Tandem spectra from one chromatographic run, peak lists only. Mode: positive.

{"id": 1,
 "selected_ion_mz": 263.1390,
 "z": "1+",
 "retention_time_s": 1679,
 "mz_values": [69.9616, 109.0358, 115.9905, 118.9743, 119.9763, 123.0647, 158.9899, 175.0236, 189.1721, 203.0116, 213.1417, 217.0286, 231.0275, 245.1360],
 "intensity_values": [14, 4, 62, 4, 100, 4, 5, 9, 5, 9, 4, 8, 16, 4]}

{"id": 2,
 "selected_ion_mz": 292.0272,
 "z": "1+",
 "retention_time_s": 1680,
 "mz_values": [159.9301, 252.0160, 271.9103, 290.0161],
 "intensity_values": [3, 4, 32, 100]}

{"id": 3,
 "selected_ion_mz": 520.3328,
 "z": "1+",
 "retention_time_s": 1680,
 "mz_values": [73.0015, 87.0254, 88.9223, 104.0556, 130.9617, 132.9361, 175.1478, 177.1180, 220.9624, 248.9368, 274.8912, 393.0685],
 "intensity_values": [4, 7, 99, 2, 5, 100, 3, 21, 3, 3, 2, 2]}

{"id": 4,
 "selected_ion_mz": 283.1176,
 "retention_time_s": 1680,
 "mz_values": [68.9617, 81.0496, 95.0607, 119.1111, 135.0288, 136.9714, 139.1021, 147.1609, 148.9882, 177.1133, 219.1503, 223.0974, 251.0642, 283.1148],
 "intensity_values": [11, 13, 9, 100, 8, 12, 7, 8, 8, 8, 15, 9, 8, 18]}

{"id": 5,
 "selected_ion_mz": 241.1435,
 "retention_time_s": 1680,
 "mz_values": [94.9326, 99.0015, 107.0184, 119.0796, 121.1460, 123.0502, 125.0476, 135.1000, 138.9828, 149.0574, 159.0626, 162.9652, 177.1340, 194.9629],
 "intensity_values": [31, 100, 40, 49, 54, 75, 46, 41, 57, 33, 47, 60, 30, 39]}

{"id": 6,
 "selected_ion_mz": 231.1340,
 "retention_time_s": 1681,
 "mz_values": [80.8754, 81.9246, 83.0054, 100.0754, 108.9516, 110.0715, 111.0121, 121.0542, 122.9985, 127.1414, 127.8795, 138.9677, 149.0135, 167.0605],
 "intensity_values": [10, 26, 20, 8, 12, 36, 35, 100, 15, 13, 55, 11, 60, 10]}

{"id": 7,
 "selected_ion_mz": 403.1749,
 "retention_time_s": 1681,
 "mz_values": [68.9352, 80.9721, 85.0325, 87.0799, 89.0540, 103.0395, 118.9075, 128.8890, 133.0488, 136.9368, 156.9245, 164.0903, 177.1915, 185.0170],
 "intensity_values": [4, 5, 3, 6, 9, 9, 100, 12, 5, 4, 4, 3, 3, 8]}

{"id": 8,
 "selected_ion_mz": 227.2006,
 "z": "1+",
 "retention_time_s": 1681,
 "mz_values": [68.9481, 81.0235, 82.9525, 92.9295, 95.0350, 98.9605, 106.9661, 109.0608, 120.9986, 123.0589, 134.9592, 149.0915, 151.0204, 191.0715],
 "intensity_values": [69, 39, 38, 31, 78, 25, 65, 100, 88, 73, 38, 79, 57, 29]}

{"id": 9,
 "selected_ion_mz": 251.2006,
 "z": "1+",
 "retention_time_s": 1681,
 "mz_values": [80.9912, 94.9647, 105.0072, 106.9328, 119.0986, 135.1448, 138.9750, 141.0265, 147.1327, 148.9870, 158.8136, 162.9692, 205.0695, 219.1631],
 "intensity_values": [51, 100, 90, 40, 35, 47, 43, 44, 44, 46, 45, 40, 44, 47]}

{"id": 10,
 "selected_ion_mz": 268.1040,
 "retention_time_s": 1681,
 "mz_values": [136.0298, 137.0117, 151.9313, 153.0326, 163.0198, 176.1482, 177.0305, 204.0521, 205.1315, 208.0442, 222.0336, 233.1317, 236.0450, 250.2095],
 "intensity_values": [100, 3, 83, 3, 3, 5, 3, 5, 3, 4, 10, 3, 9, 4]}

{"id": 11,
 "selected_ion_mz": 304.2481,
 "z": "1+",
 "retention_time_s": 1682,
 "mz_values": [68.9048, 80.9773, 82.9639, 95.0867, 97.1046, 99.0079, 107.0693, 108.9816, 111.0747, 112.9553, 121.0515, 123.0510, 135.0734, 149.0823],
 "intensity_values": [69, 24, 14, 21, 12, 10, 10, 23, 100, 9, 16, 19, 16, 11]}

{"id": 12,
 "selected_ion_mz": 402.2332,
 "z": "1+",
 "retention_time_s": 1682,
 "mz_values": [87.0218, 88.9361, 97.9982, 102.9318, 119.1516, 121.0322, 130.9594, 132.9919, 147.0851, 175.0758, 177.0145, 209.0951, 331.1325, 367.1366],
 "intensity_values": [19, 47, 4, 100, 3, 5, 17, 41, 14, 8, 11, 3, 3, 4]}

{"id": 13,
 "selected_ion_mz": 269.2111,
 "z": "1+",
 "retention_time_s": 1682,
 "mz_values": [69.0558, 80.9848, 82.9386, 84.9761, 95.0299, 97.0776, 107.0912, 109.0592, 121.1320, 123.0495, 133.0101, 134.9870, 137.0457, 149.0663],
 "intensity_values": [53, 87, 53, 100, 72, 59, 50, 85, 59, 51, 69, 64, 49, 53]}

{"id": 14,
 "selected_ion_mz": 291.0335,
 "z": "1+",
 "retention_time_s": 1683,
 "mz_values": [251.0026, 259.0219, 270.9813, 289.0100],
 "intensity_values": [3, 3, 33, 100]}

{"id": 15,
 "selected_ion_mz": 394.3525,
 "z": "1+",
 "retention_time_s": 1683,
 "mz_values": [56.9253, 70.9683, 84.9998, 86.9443, 88.9078, 98.8737, 133.0776, 150.1950, 151.0252, 195.0123, 254.9706, 271.2115, 334.1464, 362.1727],
 "intensity_values": [24, 17, 23, 13, 100, 9, 52, 9, 24, 25, 7, 8, 7, 7]}

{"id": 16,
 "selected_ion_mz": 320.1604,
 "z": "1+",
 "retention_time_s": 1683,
 "mz_values": [56.9005, 69.0266, 69.9150, 85.0141, 97.0625, 116.1091, 120.1074, 123.9689, 126.9990, 154.9610, 260.1596, 263.0185, 274.0796, 288.0939],
 "intensity_values": [10, 10, 100, 10, 8, 9, 12, 26, 96, 26, 8, 26, 8, 16]}

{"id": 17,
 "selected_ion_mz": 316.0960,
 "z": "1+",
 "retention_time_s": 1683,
 "mz_values": [81.0486, 116.0368, 123.0937, 138.9990, 140.0745, 153.9196, 168.9609, 183.0437, 184.1406, 198.0100, 212.9871, 235.0056, 257.0563, 284.0964],
 "intensity_values": [22, 71, 31, 31, 32, 41, 100, 22, 31, 73, 75, 22, 54, 27]}

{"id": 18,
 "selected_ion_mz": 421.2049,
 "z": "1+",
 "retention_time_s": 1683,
 "mz_values": [99.0157, 118.9989, 120.0096, 129.0331, 130.0859, 137.1182, 265.0703, 265.9614, 283.1917, 284.0450, 301.1228, 315.0994, 329.2769, 389.1446],
 "intensity_values": [3, 100, 58, 10, 5, 9, 9, 14, 7, 14, 3, 3, 3, 5]}

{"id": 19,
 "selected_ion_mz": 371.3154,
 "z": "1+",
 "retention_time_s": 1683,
 "mz_values": [56.9008, 83.1022, 88.9376, 100.9904, 110.9245, 112.9511, 128.9595, 147.0598, 195.0681, 268.1600, 284.8424, 307.1477, 311.2994, 339.1710],
 "intensity_values": [25, 27, 22, 100, 98, 21, 97, 58, 20, 48, 18, 19, 30, 25]}

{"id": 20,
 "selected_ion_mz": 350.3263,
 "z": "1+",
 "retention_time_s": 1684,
 "mz_values": [70.9589, 73.9308, 85.0321, 88.9946, 108.9564, 133.0607, 151.0152, 258.9893, 289.9966, 291.0202, 306.1414, 318.2392, 332.2072, 336.1841],
 "intensity_values": [35, 11, 17, 100, 10, 21, 30, 12, 13, 11, 12, 33, 12, 13]}

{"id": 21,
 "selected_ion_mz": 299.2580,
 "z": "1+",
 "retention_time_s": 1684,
 "mz_values": [69.0185, 71.0857, 80.9198, 82.9857, 85.0383, 95.0680, 106.9973, 109.1006, 120.9670, 123.0210, 135.0475, 137.1013, 147.1462, 268.1403],
 "intensity_values": [74, 56, 48, 63, 44, 75, 46, 82, 69, 97, 46, 58, 44, 100]}

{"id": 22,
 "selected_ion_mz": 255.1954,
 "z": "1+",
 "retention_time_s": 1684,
 "mz_values": [94.9133, 107.0143, 109.0961, 111.0342, 121.0156, 123.1330, 135.0696, 137.0238, 159.0502, 176.9892, 179.1339, 194.9740, 222.9595, 224.9853],
 "intensity_values": [55, 59, 65, 40, 71, 44, 80, 100, 43, 92, 47, 46, 39, 52]}

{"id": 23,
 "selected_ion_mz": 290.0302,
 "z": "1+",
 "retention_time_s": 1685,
 "mz_values": [159.9445, 250.0675, 269.9828, 288.0223],
 "intensity_values": [2, 3, 35, 100]}

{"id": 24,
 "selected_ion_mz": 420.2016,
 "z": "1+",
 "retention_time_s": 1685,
 "mz_values": [68.8820, 80.9995, 82.8972, 111.0107, 118.9483, 128.9330, 136.9526, 146.9539, 265.0490, 283.1050],
 "intensity_values": [4, 4, 4, 5, 100, 7, 9, 3, 13, 16]}

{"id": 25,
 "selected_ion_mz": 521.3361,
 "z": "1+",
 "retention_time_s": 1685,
 "mz_values": [89.0265, 89.9752, 132.9364, 134.0641, 176.9495, 178.9493, 222.2005, 270.9856, 286.7024, 322.1715, 336.9857, 387.9974, 439.2139, 467.6700],
 "intensity_values": [100, 32, 69, 21, 8, 30, 8, 9, 7, 7, 7, 7, 8, 7]}

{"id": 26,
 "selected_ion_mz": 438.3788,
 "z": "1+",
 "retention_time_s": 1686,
 "mz_values": [70.9905, 85.0690, 88.9134, 99.9626, 101.0264, 105.0446, 130.0659, 133.1319, 176.8680, 184.1801, 197.8737, 258.0060, 276.0613, 374.0887],
 "intensity_values": [23, 23, 100, 11, 8, 12, 12, 77, 11, 9, 14, 36, 25, 17]}

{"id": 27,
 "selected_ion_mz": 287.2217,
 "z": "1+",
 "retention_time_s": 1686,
 "mz_values": [68.9455, 73.9781, 82.9986, 95.1185, 96.9765, 109.0472, 111.0623, 121.0585, 135.0374, 184.9894, 191.0284, 209.0656, 229.0358, 255.1255],
 "intensity_values": [100, 23, 22, 28, 33, 31, 56, 37, 35, 27, 20, 25, 21, 27]}

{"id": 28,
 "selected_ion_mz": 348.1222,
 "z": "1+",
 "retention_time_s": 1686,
 "mz_values": [97.0993, 136.0167, 139.9787, 144.0198, 153.0266, 164.8494, 172.1324, 180.9950, 196.9984, 212.9242, 270.9701, 288.9528, 316.1732, 330.2538],
 "intensity_values": [19, 63, 17, 68, 35, 21, 33, 74, 55, 100, 23, 86, 22, 19]}

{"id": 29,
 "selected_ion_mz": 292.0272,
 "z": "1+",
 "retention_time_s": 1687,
 "mz_values": [160.0207, 251.9713, 271.9868, 289.9816],
 "intensity_values": [3, 2, 36, 100]}

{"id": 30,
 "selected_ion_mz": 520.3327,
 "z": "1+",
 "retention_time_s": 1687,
 "mz_values": [86.9625, 88.9679, 119.0977, 133.0094, 177.0760, 183.9529, 198.0305, 243.0015, 298.9429, 314.9727, 439.2535, 460.3121, 502.3667, 503.3966],
 "intensity_values": [8, 84, 3, 100, 24, 4, 3, 5, 4, 3, 3, 2, 3, 3]}

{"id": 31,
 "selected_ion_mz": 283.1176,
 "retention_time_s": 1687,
 "mz_values": [68.9248, 80.9651, 82.9617, 97.0385, 108.9967, 111.1396, 118.9691, 121.1031, 152.9981, 205.2078, 219.0782, 222.9004, 251.0295, 265.2507],
 "intensity_values": [9, 9, 8, 8, 9, 6, 100, 7, 6, 6, 11, 9, 14, 6]}

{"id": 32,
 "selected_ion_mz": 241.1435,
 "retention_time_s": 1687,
 "mz_values": [70.9378, 98.9149, 107.0096, 118.9673, 121.1300, 122.9778, 125.0273, 134.9935, 137.1146, 139.0247, 159.0170, 163.0456, 177.0433, 195.0108],
 "intensity_values": [31, 100, 34, 54, 61, 76, 33, 43, 52, 34, 34, 55, 38, 41]}

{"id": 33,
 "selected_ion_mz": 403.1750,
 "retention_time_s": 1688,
 "mz_values": [68.9456, 80.9751, 86.9387, 89.1072, 102.9844, 104.0219, 119.0502, 128.8997, 133.0013, 137.1000, 138.9900, 147.0289, 156.9104, 185.0413],
 "intensity_values": [4, 6, 3, 5, 7, 3, 100, 13, 4, 3, 3, 3, 3, 8]}

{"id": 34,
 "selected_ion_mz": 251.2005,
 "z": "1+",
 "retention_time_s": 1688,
 "mz_values": [81.0364, 93.0416, 94.9868, 105.0220, 109.0657, 119.0314, 121.0761, 140.9034, 148.9361, 159.0874, 190.9938, 205.2192, 207.0711, 219.0150],
 "intensity_values": [67, 41, 100, 60, 72, 47, 48, 44, 54, 56, 73, 46, 42, 98]}

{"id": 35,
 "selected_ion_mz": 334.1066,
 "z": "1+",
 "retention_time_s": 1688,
 "mz_values": [60.0560, 112.9062, 116.8870, 134.9459, 137.8671, 145.0320, 157.9631, 160.9650, 214.1229, 215.0668, 247.0896, 255.2772, 275.0475, 302.1230],
 "intensity_values": [49, 92, 23, 100, 15, 22, 20, 17, 17, 16, 18, 20, 82, 21]}

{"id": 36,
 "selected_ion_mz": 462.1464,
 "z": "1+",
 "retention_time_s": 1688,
 "mz_values": [73.0304, 90.9536, 109.0062, 138.8994, 148.9766, 162.9232, 207.0334, 224.9025, 324.9199, 340.9128, 343.0104, 358.8595, 361.9584, 397.9895],
 "intensity_values": [10, 24, 5, 4, 29, 5, 4, 4, 12, 67, 5, 100, 6, 4]}

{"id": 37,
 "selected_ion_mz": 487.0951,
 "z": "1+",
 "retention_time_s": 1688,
 "mz_values": [70.0216, 139.8611, 151.0467, 167.8617, 168.8513, 185.1958, 196.9709, 197.9989, 210.9837, 215.1009, 219.0313, 242.9422, 281.0041, 330.0738],
 "intensity_values": [32, 100, 20, 67, 31, 39, 57, 43, 23, 100, 23, 46, 50, 24]}

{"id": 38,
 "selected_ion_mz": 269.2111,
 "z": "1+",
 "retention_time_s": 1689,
 "mz_values": [56.9116, 81.0485, 83.0283, 84.9012, 94.9538, 97.0423, 106.9843, 109.0410, 121.0569, 123.0898, 133.0890, 134.9739, 152.9434, 223.0636],
 "intensity_values": [100, 64, 32, 69, 67, 48, 53, 44, 40, 34, 64, 36, 37, 43]}

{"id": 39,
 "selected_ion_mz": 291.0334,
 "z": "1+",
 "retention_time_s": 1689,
 "mz_values": [161.0880, 231.0107, 251.0154, 259.0305, 270.9694, 289.0402],
 "intensity_values": [2, 2, 4, 4, 30, 100]}

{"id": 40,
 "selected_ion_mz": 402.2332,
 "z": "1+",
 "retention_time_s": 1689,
 "mz_values": [87.0205, 89.0184, 103.0325, 107.1161, 122.9436, 130.8266, 133.0428, 139.1304, 147.0362, 163.1578, 175.0448, 176.9986, 206.9732, 321.0549],
 "intensity_values": [27, 54, 100, 9, 9, 13, 52, 11, 15, 9, 14, 11, 9, 12]}

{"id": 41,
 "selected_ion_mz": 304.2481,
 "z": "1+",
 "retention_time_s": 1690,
 "mz_values": [67.0183, 68.9721, 80.9573, 82.9842, 92.9248, 95.0577, 97.0424, 106.9803, 109.0193, 111.0992, 120.9844, 123.0108, 134.9968, 138.8990],
 "intensity_values": [4, 57, 11, 7, 4, 9, 5, 5, 9, 100, 6, 6, 6, 5]}

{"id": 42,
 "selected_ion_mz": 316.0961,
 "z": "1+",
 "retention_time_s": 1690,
 "mz_values": [80.9773, 115.9714, 123.0262, 138.9612, 139.9970, 154.0190, 168.9260, 183.0192, 184.0605, 194.9842, 198.0623, 213.0185, 235.0168, 256.9633],
 "intensity_values": [17, 49, 18, 23, 16, 22, 100, 20, 21, 25, 68, 68, 18, 57]}

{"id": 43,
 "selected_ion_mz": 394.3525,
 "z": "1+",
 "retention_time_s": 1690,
 "mz_values": [71.0081, 85.0412, 87.0309, 88.8786, 106.9792, 132.9599, 150.9984, 177.1303, 195.0477, 217.1211, 314.1436, 341.2875, 362.3811, 376.3062],
 "intensity_values": [29, 26, 13, 100, 10, 89, 18, 10, 17, 10, 9, 8, 10, 10]}

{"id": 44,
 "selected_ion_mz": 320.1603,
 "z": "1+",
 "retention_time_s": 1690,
 "mz_values": [69.0147, 70.0483, 99.1218, 109.1021, 111.0932, 124.0762, 127.0190, 133.1063, 154.9775, 256.9872, 263.2086, 285.1710, 288.0812, 301.9953],
 "intensity_values": [13, 89, 11, 14, 16, 36, 100, 13, 22, 13, 25, 20, 18, 13]}

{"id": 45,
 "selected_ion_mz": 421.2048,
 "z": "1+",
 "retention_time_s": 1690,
 "mz_values": [68.9505, 80.9846, 83.0813, 118.9842, 119.9818, 129.0707, 136.9892, 138.0233, 171.0611, 265.1071, 266.1635, 283.0963, 284.1434, 389.2912],
 "intensity_values": [4, 6, 4, 100, 51, 9, 10, 3, 4, 6, 8, 7, 17, 4]}

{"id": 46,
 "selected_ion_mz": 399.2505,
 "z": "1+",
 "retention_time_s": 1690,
 "mz_values": [83.0151, 99.0205, 100.9926, 113.0484, 142.9078, 199.0765, 275.2101, 293.1759, 296.1499, 319.0663, 332.1535, 334.9341, 367.1546, 380.9617],
 "intensity_values": [77, 31, 72, 51, 35, 100, 37, 32, 59, 34, 31, 33, 30, 32]}

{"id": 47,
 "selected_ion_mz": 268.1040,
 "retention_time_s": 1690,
 "mz_values": [116.9756, 121.0063, 135.9750, 137.0258, 151.9004, 204.0836, 205.1652, 208.0205, 208.9082, 221.9903, 233.0766, 235.9181, 250.0409, 251.0722],
 "intensity_values": [3, 3, 100, 2, 81, 5, 4, 4, 3, 4, 5, 8, 2, 3]}

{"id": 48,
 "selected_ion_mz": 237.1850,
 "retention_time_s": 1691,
 "mz_values": [57.0071, 95.0740, 106.9768, 108.9985, 110.9522, 121.0206, 133.1040, 135.0166, 137.0638, 163.0621, 176.9944, 204.9364, 219.0603, 223.0910],
 "intensity_values": [60, 48, 74, 38, 40, 90, 74, 75, 53, 63, 73, 63, 67, 100]}

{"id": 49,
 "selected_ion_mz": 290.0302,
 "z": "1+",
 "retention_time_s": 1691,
 "mz_values": [160.0365, 249.9407, 270.0939, 288.0346],
 "intensity_values": [2, 2, 35, 100]}

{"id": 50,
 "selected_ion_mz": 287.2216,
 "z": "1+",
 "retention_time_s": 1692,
 "mz_values": [69.0194, 80.9809, 82.9745, 95.1124, 96.9865, 109.1047, 111.0784, 121.0387, 135.0307, 138.9541, 177.1248, 223.0521, 227.0304, 255.0500],
 "intensity_values": [96, 42, 42, 67, 38, 48, 100, 60, 42, 35, 35, 36, 36, 55]}

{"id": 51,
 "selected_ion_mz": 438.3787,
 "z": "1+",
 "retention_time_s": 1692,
 "mz_values": [56.9941, 70.9662, 85.0450, 89.0656, 132.9960, 176.9218, 197.9215, 227.1522, 239.0731, 258.0379, 258.9832, 275.9199, 300.0060, 403.0414],
 "intensity_values": [25, 39, 25, 100, 74, 22, 12, 13, 12, 30, 10, 34, 9, 9]}

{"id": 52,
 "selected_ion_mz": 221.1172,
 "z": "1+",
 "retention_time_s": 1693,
 "mz_values": [105.1325, 118.9421, 121.0616, 132.9793, 135.0748, 144.9684, 147.0531, 156.9887, 161.0625, 175.1056, 178.9455, 189.0125, 203.0392, 206.9968],
 "intensity_values": [34, 100, 18, 37, 23, 17, 42, 31, 55, 33, 19, 59, 36, 52]}

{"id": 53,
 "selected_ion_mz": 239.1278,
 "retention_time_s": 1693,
 "mz_values": [109.0253, 119.0411, 121.1643, 123.1154, 133.0606, 134.9875, 137.0330, 147.0617, 151.0868, 157.0720, 175.0218, 177.1782, 193.0160, 207.0432],
 "intensity_values": [22, 18, 16, 22, 25, 100, 18, 24, 24, 16, 63, 17, 92, 19]}

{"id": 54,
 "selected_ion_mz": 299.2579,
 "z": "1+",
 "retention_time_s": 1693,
 "mz_values": [69.0583, 71.0612, 80.8978, 83.0399, 95.0041, 96.9919, 111.1507, 119.0192, 123.0013, 125.1364, 147.0884, 267.1276, 268.2392, 281.0011],
 "intensity_values": [61, 45, 88, 71, 100, 48, 51, 48, 65, 51, 57, 64, 79, 47]}

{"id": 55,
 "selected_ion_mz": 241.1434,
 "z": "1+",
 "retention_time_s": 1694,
 "mz_values": [93.0430, 95.0051, 98.9727, 107.0728, 119.0505, 121.0509, 123.0818, 134.9570, 137.0943, 139.0522, 159.0251, 162.9512, 177.0052, 194.9573],
 "intensity_values": [46, 39, 73, 42, 49, 68, 57, 76, 100, 39, 63, 56, 87, 38]}

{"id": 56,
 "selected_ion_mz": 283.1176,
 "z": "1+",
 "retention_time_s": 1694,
 "mz_values": [68.9222, 81.0134, 83.0375, 92.9972, 95.0884, 97.0176, 111.0806, 119.0014, 121.1002, 123.0426, 137.0590, 218.9586, 237.1064, 251.1081],
 "intensity_values": [11, 8, 6, 7, 9, 6, 6, 100, 7, 13, 9, 12, 7, 7]}

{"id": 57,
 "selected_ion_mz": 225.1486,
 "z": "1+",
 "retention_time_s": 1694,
 "mz_values": [83.0843, 94.9606, 105.0892, 107.0126, 108.9130, 119.0430, 121.0387, 123.1046, 147.0470, 149.0342, 151.0642, 165.0294, 179.0586, 207.0402],
 "intensity_values": [8, 13, 7, 6, 8, 7, 7, 11, 10, 12, 9, 7, 11, 100]}

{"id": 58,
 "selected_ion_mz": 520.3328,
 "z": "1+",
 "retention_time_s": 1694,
 "mz_values": [88.9823, 133.0859, 163.1037, 176.9336, 183.9743, 186.9481, 235.1964, 242.9240, 263.2344, 277.2261, 289.1624, 315.0588, 373.2555, 421.2185],
 "intensity_values": [71, 100, 9, 15, 12, 9, 9, 8, 9, 12, 9, 9, 11, 13]}

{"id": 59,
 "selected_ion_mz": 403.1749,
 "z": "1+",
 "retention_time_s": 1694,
 "mz_values": [81.0083, 82.9808, 85.0125, 110.9944, 112.9875, 118.9635, 128.8415, 137.0215, 138.8203, 156.9673, 184.9538, 264.9519, 313.2371, 343.3159],
 "intensity_values": [5, 2, 3, 4, 3, 100, 12, 8, 3, 3, 3, 3, 3, 2]}

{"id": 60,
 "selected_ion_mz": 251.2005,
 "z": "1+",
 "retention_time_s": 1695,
 "mz_values": [80.9115, 95.0045, 105.0795, 109.0142, 118.9788, 121.0110, 123.0648, 140.9563, 145.0684, 146.9526, 187.1030, 191.0521, 219.0119, 233.1217],
 "intensity_values": [66, 100, 50, 40, 26, 27, 30, 38, 36, 38, 30, 33, 58, 29]}

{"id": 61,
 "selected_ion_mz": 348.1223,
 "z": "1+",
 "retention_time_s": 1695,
 "mz_values": [59.9630, 111.9995, 136.0361, 139.9289, 144.0952, 152.9822, 164.9485, 171.8885, 180.9093, 196.9390, 203.0401, 213.0774, 288.9527, 316.0537],
 "intensity_values": [19, 22, 56, 35, 83, 25, 22, 33, 76, 68, 22, 88, 100, 25]}

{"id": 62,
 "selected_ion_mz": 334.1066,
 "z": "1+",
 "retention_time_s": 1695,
 "mz_values": [112.9113, 116.9695, 134.9121, 142.8993, 157.9150, 160.9911, 183.0516, 215.1058, 247.0830, 255.2108, 257.0323, 274.9763, 302.1119, 316.0969],
 "intensity_values": [100, 14, 87, 25, 17, 28, 18, 14, 25, 21, 19, 95, 22, 14]}

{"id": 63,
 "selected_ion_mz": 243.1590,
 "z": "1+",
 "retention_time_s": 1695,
 "mz_values": [81.0625, 82.8794, 95.0797, 107.0052, 109.1146, 121.0478, 123.0168, 137.0325, 143.0738, 147.0083, 160.9955, 178.9891, 187.1520, 225.0564],
 "intensity_values": [46, 70, 54, 39, 40, 33, 79, 36, 50, 100, 36, 58, 33, 39]}

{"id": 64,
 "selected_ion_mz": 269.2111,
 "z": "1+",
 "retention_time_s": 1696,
 "mz_values": [66.9331, 81.0084, 83.0259, 84.9971, 95.0945, 97.0155, 106.9971, 109.0774, 121.0639, 123.0270, 125.0270, 133.0822, 149.1335, 222.9641],
 "intensity_values": [51, 58, 49, 100, 58, 55, 58, 67, 48, 52, 51, 80, 47, 67]}

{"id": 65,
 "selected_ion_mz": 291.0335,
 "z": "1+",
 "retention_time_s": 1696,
 "mz_values": [251.0844, 259.0440, 270.9730, 288.3204, 288.9717],
 "intensity_values": [3, 2, 35, 3, 100]}

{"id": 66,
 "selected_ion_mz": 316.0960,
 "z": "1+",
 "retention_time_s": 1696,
 "mz_values": [108.9463, 115.9606, 139.0687, 140.0038, 153.9049, 167.0031, 168.9646, 182.9794, 184.0152, 194.9465, 198.1202, 212.9443, 234.9108, 257.0107],
 "intensity_values": [14, 29, 23, 23, 27, 19, 100, 14, 31, 31, 71, 83, 15, 59]}

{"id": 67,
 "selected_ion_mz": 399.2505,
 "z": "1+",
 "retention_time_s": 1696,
 "mz_values": [82.9608, 88.9558, 98.8867, 101.0596, 135.0874, 142.9386, 180.8296, 199.0657, 212.9777, 233.0155, 255.1670, 295.7616, 307.0942, 367.1987],
 "intensity_values": [100, 19, 38, 61, 29, 54, 17, 100, 22, 22, 28, 26, 27, 46]}

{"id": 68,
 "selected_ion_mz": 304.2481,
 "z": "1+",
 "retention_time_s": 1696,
 "mz_values": [66.9818, 68.9115, 81.0797, 82.9941, 93.0016, 94.9762, 96.9963, 106.9361, 109.0812, 111.0918, 121.0310, 123.0679, 135.0275, 139.0438],
 "intensity_values": [15, 73, 35, 15, 17, 35, 16, 13, 22, 100, 20, 12, 23, 17]}

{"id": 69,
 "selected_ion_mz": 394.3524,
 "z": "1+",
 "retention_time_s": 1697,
 "mz_values": [56.9501, 68.9614, 71.0003, 84.9998, 87.0259, 89.0639, 97.0581, 107.0467, 111.1451, 132.9516, 149.0645, 180.9815, 195.1041, 362.0964],
 "intensity_values": [18, 12, 27, 23, 12, 100, 5, 8, 6, 58, 7, 6, 14, 7]}

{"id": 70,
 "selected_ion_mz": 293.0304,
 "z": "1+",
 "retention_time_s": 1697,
 "mz_values": [81.0229, 83.0700, 94.9920, 106.9515, 108.9562, 148.8443, 173.0084, 218.9227, 233.0648, 247.0766, 261.0514, 272.9246, 275.1717, 290.9272],
 "intensity_values": [6, 4, 5, 6, 5, 10, 4, 5, 7, 4, 18, 33, 8, 100]}

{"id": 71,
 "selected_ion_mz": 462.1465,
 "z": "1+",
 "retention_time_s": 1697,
 "mz_values": [72.9006, 91.0067, 149.0579, 167.0137, 223.2102, 224.8611, 323.1283, 324.9835, 340.9634, 343.1231, 358.8641, 367.8001, 409.2336, 427.1224],
 "intensity_values": [9, 10, 19, 15, 5, 9, 3, 8, 45, 3, 100, 4, 4, 4]}

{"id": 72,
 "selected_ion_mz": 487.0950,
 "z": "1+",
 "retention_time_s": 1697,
 "mz_values": [139.9574, 167.1087, 167.9795, 168.9316, 181.0136, 197.0752, 198.0706, 215.0525, 229.0951, 242.8792, 393.8959, 408.9918, 427.1058, 433.4479],
 "intensity_values": [76, 13, 24, 26, 16, 18, 13, 100, 18, 71, 10, 12, 9, 10]}

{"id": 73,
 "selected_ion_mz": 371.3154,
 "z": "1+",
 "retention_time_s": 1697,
 "mz_values": [70.9488, 100.9769, 110.9036, 128.9640, 143.0566, 146.9005, 247.1756, 271.1859, 277.7702, 284.9445, 311.1894, 325.0098, 339.1533, 353.2053],
 "intensity_values": [20, 90, 90, 100, 43, 58, 17, 17, 15, 18, 28, 23, 34, 24]}

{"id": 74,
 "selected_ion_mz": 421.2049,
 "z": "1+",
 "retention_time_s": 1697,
 "mz_values": [68.9939, 80.9009, 82.8996, 111.0196, 118.9896, 119.9792, 128.9929, 130.1206, 137.0627, 147.0765, 265.0151, 266.0638, 283.0946, 284.0681],
 "intensity_values": [8, 6, 6, 5, 100, 55, 5, 4, 6, 5, 7, 11, 7, 13]}

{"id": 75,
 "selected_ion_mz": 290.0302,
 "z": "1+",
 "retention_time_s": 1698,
 "mz_values": [160.0835, 250.0296, 270.0090, 288.0419],
 "intensity_values": [2, 3, 35, 100]}

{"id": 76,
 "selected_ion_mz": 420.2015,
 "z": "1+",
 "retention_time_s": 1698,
 "mz_values": [68.9462, 80.9112, 82.9481, 111.0344, 118.9799, 128.9322, 136.8982, 171.0647, 265.0710, 283.0674],
 "intensity_values": [3, 4, 2, 4, 100, 8, 7, 2, 12, 16]}

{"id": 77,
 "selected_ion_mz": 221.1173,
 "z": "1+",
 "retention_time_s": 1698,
 "mz_values": [104.9536, 106.9960, 109.0634, 118.9781, 121.0556, 133.1078, 134.9596, 147.0533, 157.0364, 161.0337, 174.9887, 188.9096, 202.9284, 206.8926],
 "intensity_values": [30, 29, 23, 30, 34, 43, 23, 58, 32, 100, 53, 31, 30, 48]}

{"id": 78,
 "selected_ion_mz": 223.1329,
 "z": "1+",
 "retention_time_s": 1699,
 "mz_values": [92.9510, 104.9664, 106.9573, 119.0284, 121.0163, 135.0974, 136.9089, 145.0022, 149.0026, 158.9982, 163.0775, 177.0923, 205.0365, 208.9235],
 "intensity_values": [33, 20, 46, 32, 36, 58, 22, 21, 100, 24, 63, 31, 32, 27]}

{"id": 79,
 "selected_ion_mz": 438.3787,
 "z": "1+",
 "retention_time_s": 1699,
 "mz_values": [56.9083, 71.0047, 84.9384, 88.9690, 103.0080, 130.0031, 132.9917, 151.0156, 177.0591, 184.9249, 198.1786, 239.0789, 258.0898, 276.0967],
 "intensity_values": [17, 15, 20, 100, 11, 9, 67, 9, 8, 8, 8, 10, 38, 28]}

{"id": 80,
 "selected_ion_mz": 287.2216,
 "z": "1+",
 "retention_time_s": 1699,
 "mz_values": [68.9173, 81.0053, 83.0074, 95.0463, 97.1155, 109.1183, 111.1046, 121.0907, 133.0631, 135.1303, 195.0288, 223.0538, 229.0741, 255.1610],
 "intensity_values": [89, 66, 49, 53, 63, 49, 100, 48, 56, 77, 70, 100, 97, 54]}

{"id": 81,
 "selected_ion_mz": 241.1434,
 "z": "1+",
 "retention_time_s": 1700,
 "mz_values": [92.9581, 98.9765, 107.0695, 119.0192, 121.0208, 123.0406, 135.0799, 136.9858, 138.9823, 149.1130, 159.0479, 163.0186, 177.0701, 195.0155],
 "intensity_values": [39, 64, 49, 51, 60, 48, 79, 100, 33, 35, 52, 42, 70, 33]}

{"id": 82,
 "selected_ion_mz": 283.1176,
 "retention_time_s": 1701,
 "mz_values": [68.9358, 81.0355, 82.9626, 95.0816, 98.9840, 111.0746, 118.9771, 123.0603, 135.0773, 137.0086, 209.0254, 218.9899, 251.0408, 265.0790],
 "intensity_values": [10, 10, 8, 10, 9, 9, 100, 9, 11, 9, 8, 8, 14, 9]}

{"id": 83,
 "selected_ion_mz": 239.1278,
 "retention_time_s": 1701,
 "mz_values": [107.1315, 109.0446, 120.9813, 123.0176, 133.0697, 134.9861, 136.9632, 139.0466, 147.0197, 150.9657, 157.0258, 175.0329, 177.0855, 192.9703],
 "intensity_values": [12, 22, 11, 13, 18, 100, 11, 11, 22, 26, 12, 61, 10, 83]}

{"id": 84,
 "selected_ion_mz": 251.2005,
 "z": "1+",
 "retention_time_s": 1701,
 "mz_values": [66.9343, 80.9054, 93.0227, 95.0205, 105.0467, 106.9305, 109.0089, 123.0029, 147.0150, 149.0406, 163.0174, 190.9688, 218.9727, 233.2051],
 "intensity_values": [46, 71, 34, 100, 55, 35, 54, 38, 30, 30, 35, 43, 84, 47]}

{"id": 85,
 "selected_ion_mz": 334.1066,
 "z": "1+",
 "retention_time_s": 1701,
 "mz_values": [59.9657, 112.9374, 116.9655, 134.8473, 142.8931, 157.9733, 160.9569, 189.0718, 246.9931, 255.2144, 257.0132, 274.1175, 275.0336, 302.0672],
 "intensity_values": [27, 100, 20, 87, 25, 26, 15, 17, 18, 27, 25, 15, 96, 18]}

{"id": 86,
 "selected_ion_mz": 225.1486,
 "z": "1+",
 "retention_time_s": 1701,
 "mz_values": [82.9207, 84.9408, 94.9867, 106.8907, 109.1098, 118.9781, 121.0376, 123.0225, 146.9578, 149.0127, 165.0315, 179.0500, 193.0480, 207.0078],
 "intensity_values": [26, 21, 26, 27, 29, 19, 23, 38, 33, 27, 33, 28, 30, 100]}

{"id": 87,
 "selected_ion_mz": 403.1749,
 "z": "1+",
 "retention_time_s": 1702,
 "mz_values": [68.9813, 81.0800, 82.8789, 110.9751, 119.0456, 128.8474, 136.8618, 138.9271, 156.9874, 184.9703, 264.9968, 343.0315, 371.0424, 385.1579],
 "intensity_values": [6, 5, 3, 7, 100, 13, 7, 4, 7, 8, 3, 4, 4, 3]}

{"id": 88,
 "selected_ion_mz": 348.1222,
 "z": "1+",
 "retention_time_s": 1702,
 "mz_values": [111.9792, 112.8781, 135.9728, 140.0462, 143.9954, 153.0190, 164.9339, 172.1021, 180.9139, 197.0707, 203.1463, 212.9562, 270.9579, 288.9629],
 "intensity_values": [24, 19, 73, 24, 96, 20, 19, 30, 96, 100, 18, 95, 24, 94]}

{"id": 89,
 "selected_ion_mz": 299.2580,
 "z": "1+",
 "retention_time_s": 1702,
 "mz_values": [66.8941, 69.0532, 80.9966, 82.9730, 94.9685, 97.0573, 106.9615, 109.0357, 123.1568, 141.1351, 147.1232, 151.0268, 179.0609, 268.1806],
 "intensity_values": [55, 52, 34, 52, 69, 57, 41, 52, 47, 38, 44, 35, 34, 100]}

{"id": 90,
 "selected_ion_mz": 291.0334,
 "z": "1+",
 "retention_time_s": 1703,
 "mz_values": [160.9802, 250.9634, 270.9486, 288.9908],
 "intensity_values": [3, 3, 33, 100]}

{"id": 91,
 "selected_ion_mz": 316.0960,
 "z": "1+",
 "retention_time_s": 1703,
 "mz_values": [59.9190, 109.0405, 116.0864, 138.9694, 139.9456, 153.9518, 167.0013, 168.8812, 182.9354, 183.9964, 194.9774, 198.0657, 212.9673, 256.9705],
 "intensity_values": [13, 12, 20, 23, 24, 28, 16, 100, 20, 32, 36, 94, 82, 60]}

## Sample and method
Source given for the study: grassland soil
Mass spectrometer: Orbitrap Fusion
Study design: Water extract of grassland soil from a prairie biological station was analysed by LC-MS as a tutorial dataset.
Preparation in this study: Soil extracted with water; analysed by LC-MS on an Orbitrap Fusion.
Material: soil
Setting: prairie grassland
Method: Orbitrap Fusion
Extract: water
Data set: Konza Prairie soil LCMS analysis
